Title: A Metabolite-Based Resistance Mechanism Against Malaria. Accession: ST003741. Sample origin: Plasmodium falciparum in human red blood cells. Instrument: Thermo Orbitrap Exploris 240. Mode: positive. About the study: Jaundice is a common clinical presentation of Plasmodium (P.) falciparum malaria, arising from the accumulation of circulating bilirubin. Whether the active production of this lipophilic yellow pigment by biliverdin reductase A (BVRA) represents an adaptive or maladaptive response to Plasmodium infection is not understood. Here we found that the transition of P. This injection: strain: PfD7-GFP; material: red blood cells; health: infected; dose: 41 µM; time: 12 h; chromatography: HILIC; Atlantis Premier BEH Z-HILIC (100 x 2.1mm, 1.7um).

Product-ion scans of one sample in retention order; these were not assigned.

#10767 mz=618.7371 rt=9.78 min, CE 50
Mass	I(rel) %
261.0897	100
154.1683	66
476.3101	48
111.0729	46

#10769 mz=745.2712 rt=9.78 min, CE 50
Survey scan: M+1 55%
Mass	I(rel) %
261.0876	100
277.0623	43
325.6864	16
111.9890	15

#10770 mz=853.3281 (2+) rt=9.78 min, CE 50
Mass	I(rel) %
239.1067	100
277.0637	60
279.0562	45
558.1570	34
755.3168	29
197.3841	29

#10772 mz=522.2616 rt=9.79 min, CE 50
Mass	I(rel) %
283.0693	100
233.7579	47
62.8942	40
124.0117	39
497.6816	39
182.8665	34

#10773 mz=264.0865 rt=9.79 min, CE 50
Mass	I(rel) %
246.0945	100
264.0890	45
113.0753	24
112.5688	22

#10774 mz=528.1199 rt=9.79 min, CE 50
Mass	I(rel) %
260.0120	100
319.8263	67
82.9406	66
118.8567	61
95.0533	59

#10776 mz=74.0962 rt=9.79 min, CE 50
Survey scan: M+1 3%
Mass	I(rel) %
74.0964	100
46.0651	10

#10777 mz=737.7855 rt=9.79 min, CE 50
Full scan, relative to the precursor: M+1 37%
Mass	I(rel) %
261.0878	100
262.0904	4
157.1333	4

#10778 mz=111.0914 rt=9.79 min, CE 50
Mass	I(rel) %
111.0916	100
70.0651	23

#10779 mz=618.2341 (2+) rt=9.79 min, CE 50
Mass	I(rel) %
261.0880	100
292.3469	26
641.3806	24
227.3626	23
577.3708	23
332.8998	21
134.5161	19

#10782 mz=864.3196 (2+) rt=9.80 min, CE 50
Mass	I(rel) %
261.0874	100
277.0613	61
499.1829	12
262.0908	11
278.0630	10
261.4200	8
535.1168	8
325.8594	8
568.7325	7

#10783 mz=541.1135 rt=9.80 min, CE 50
Mass	I(rel) %
303.0160	100
301.0043	17
541.1147	12
504.6660	11
97.0755	11
480.2296	10
126.0787	10
476.9374	10

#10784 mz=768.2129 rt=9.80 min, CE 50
Mass	I(rel) %
292.0266	100
530.1254	48
262.0068	45
466.1772	40
448.1448	36
131.8815	34
326.9372	33

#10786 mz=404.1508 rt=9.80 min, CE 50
Mass	I(rel) %
239.1060	100
228.4248	78
100.3829	61
396.6049	60
384.3244	54
57.6265	53

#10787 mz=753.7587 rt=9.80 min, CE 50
Mass	I(rel) %
277.0609	100
515.1516	13
278.0633	7
295.0641	5
318.0777	3

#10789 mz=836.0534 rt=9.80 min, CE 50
Mass	I(rel) %
779.6385	100
469.7454	98
601.8234	87
145.7705	84

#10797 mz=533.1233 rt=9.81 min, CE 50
Mass	I(rel) %
295.0254	100
336.0522	7
533.1243	5
293.0101	5
264.9783	4
234.9679	3

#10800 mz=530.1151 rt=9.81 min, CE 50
Mass	I(rel) %
262.0072	100
157.1342	66
293.0247	60
292.0236	56
477.5378	38
499.0914	36
307.2480	29
530.1138	28
269.9103	28

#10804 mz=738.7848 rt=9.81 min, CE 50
Mass	I(rel) %
261.0876	100
262.0905	33
263.0844	14
157.1340	5

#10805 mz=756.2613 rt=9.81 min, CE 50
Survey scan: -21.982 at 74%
Mass	I(rel) %
277.0620	100
279.0600	77
493.3460	58
113.8725	56
133.0158	54
107.1220	51
145.9961	50

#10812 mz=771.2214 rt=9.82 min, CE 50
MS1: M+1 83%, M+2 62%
Mass	I(rel) %
295.0245	100
125.1258	24
259.0612	23
168.9597	19

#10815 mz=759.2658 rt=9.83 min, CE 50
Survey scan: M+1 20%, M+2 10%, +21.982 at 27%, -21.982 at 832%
Mass	I(rel) %
283.0695	100
261.0886	8
283.0288	3
478.3518	2

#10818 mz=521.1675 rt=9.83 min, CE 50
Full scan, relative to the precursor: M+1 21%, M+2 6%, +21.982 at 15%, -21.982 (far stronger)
Mass	I(rel) %
283.0695	100
261.0887	5
188.9995	3
307.1041	3
149.9029	3

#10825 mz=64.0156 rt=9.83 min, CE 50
Mass	I(rel) %
43.7049	100
43.0057	98
53.9113	94
45.0474	85
45.0017	84
47.4113	82
60.0809	81

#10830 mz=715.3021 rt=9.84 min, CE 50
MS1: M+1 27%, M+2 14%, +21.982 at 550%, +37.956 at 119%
Mass	I(rel) %
239.1063	100
101.5751	35
545.1554	33
148.0099	33
192.3218	31
214.4732	28

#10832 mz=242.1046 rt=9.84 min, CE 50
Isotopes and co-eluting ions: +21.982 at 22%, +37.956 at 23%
Mass	I(rel) %
242.1051	100
213.4068	16
132.1214	14
59.2119	14
51.6054	14

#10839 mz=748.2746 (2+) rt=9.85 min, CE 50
Mass	I(rel) %
228.4228	100
963.9155	62
161.8546	59
750.3099	59
508.3484	59
244.3344	57
205.1636	54

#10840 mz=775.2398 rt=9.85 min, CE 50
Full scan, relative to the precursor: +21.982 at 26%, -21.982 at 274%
Mass	I(rel) %
299.0436	100
228.4190	44
115.4954	41

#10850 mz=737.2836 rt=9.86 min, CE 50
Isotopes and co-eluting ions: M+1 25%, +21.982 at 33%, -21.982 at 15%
Mass	I(rel) %
261.0873	100
86.1787	27
139.8493	26
229.4127	25
91.5779	23

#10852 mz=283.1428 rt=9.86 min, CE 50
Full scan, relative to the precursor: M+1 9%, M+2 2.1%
Mass	I(rel) %
241.1021	100
214.1078	48
220.0830	47
64.3042	46
